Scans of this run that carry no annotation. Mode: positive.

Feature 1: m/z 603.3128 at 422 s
[603.3170,100];
[601.3779,1];
[561.3831,1];
[559.2971,1];
[525.4435,1];
[525.4125,1];
[524.3806,1];
[523.4124,5];
[523.3683,3];
[509.2646,1];
[499.3740,1];
[485.3755,1];
[484.3777,3];
[483.3708,4];
[483.2340,1];
[329.3075,1];
[327.2043,2];
[313.1553,1];
[285.1475,1];
[249.1464,1];
[239.0918,1];
[237.0682,1];
[234.1383,1];
[195.0631,1];
[177.1097,1];
[135.0987,1];
[133.0845,2];
[113.1275,1]

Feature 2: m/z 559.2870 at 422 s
[559.2867,100];
[557.3547,15];
[556.4362,16];
[543.2620,11];
[523.4087,15];
[498.3805,8];
[481.3687,6];
[480.4059,22];
[480.3738,7];
[479.3910,93];
[469.3488,12];
[463.2847,9];
[455.3452,17];
[443.3272,5];
[383.2988,10];
[352.2488,10];
[334.0777,12];
[311.8450,5];
[307.2214,12];
[291.2271,11];
[285.2748,12];
[283.1675,5];
[279.1513,11];
[211.1466,12];
[209.1181,14];
[207.1349,8];
[182.1219,14];
[141.1691,10]

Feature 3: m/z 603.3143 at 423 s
[603.3115,100];
[601.3719,4];
[601.3263,5];
[600.8732,5];
[570.3212,4];
[538.3218,6];
[525.2808,4];
[524.4069,7];
[523.4151,25];
[515.2661,5];
[499.3746,7];
[485.3741,4];
[484.3586,5];
[483.3672,12];
[466.2609,4];
[449.1624,7];
[435.3030,7];
[391.2697,4];
[327.2029,5];
[323.2326,4];
[321.2418,5];
[320.1847,5];
[305.1320,7];
[227.1332,4];
[177.1138,15];
[164.9323,4];
[133.0860,25];
[124.9857,7]

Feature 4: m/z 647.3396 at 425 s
[647.3384,100];
[591.4295,2];
[589.2985,2];
[568.4541,3];
[567.4407,11];
[543.3630,2];
[532.3629,2];
[529.3927,3];
[528.3806,4];
[527.3835,18];
[499.3112,2];
[499.2566,3];
[487.3486,2];
[475.3034,3];
[371.2280,2];
[347.2446,2];
[338.1339,4];
[338.1080,3];
[321.2286,2];
[307.2143,2];
[306.0989,3];
[299.2269,2];
[289.1387,3];
[287.1477,2];
[283.1111,2];
[265.1099,3];
[260.1980,2];
[133.0948,2]

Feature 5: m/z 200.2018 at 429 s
[200.2020,100];
[186.1411,9];
[181.1560,12];
[163.1420,13];
[111.1137,6]

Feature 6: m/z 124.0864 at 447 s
[124.0864,100];
[105.9573,6]

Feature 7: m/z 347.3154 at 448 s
[347.3195,67];
[328.2927,21];
[320.7511,7];
[294.1576,7];
[285.2766,30];
[253.2512,16];
[214.9943,30];
[174.0977,7];
[151.0958,100];
[133.0881,17];
[114.1373,23];
[97.0988,24];
[89.0635,32];
[87.1065,19]

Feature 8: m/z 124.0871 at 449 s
[124.0855,100];
[84.0466,4]

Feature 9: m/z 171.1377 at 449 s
[171.1667,7];
[171.1376,100];
[171.1071,16];
[171.0689,25];
[170.1206,6];
[170.0785,15]

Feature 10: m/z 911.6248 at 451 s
[911.6274,100];
[909.6711,1];
[909.5987,3];
[909.4855,1];
[908.6865,3];
[907.6826,3];
[905.0276,1];
[882.6501,1];
[823.5985,1];
[806.4905,1];
[699.4609,1];
[633.4327,1];
[601.3137,1];
[591.3167,1];
[517.3484,1];
[482.3612,1];
[475.3372,1];
[431.2527,1];
[427.3477,1];
[427.3039,1];
[403.1251,1];
[393.2493,1];
[376.0739,1];
[372.2148,1];
[327.1883,1];
[296.1262,1];
[271.1505,1];
[181.0025,1]

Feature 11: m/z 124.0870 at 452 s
[124.0867,100];
[112.2161,1]

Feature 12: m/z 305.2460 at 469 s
[305.2432,100];
[303.1219,9];
[257.2182,22];
[256.2444,4]

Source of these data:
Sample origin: Homo sapiens
Instrument: maXis
Preparation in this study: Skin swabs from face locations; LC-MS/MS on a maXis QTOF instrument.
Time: day 14, 24 hours after use
Material: facial skin swab
Treatment: Colgate facial cleanser
Data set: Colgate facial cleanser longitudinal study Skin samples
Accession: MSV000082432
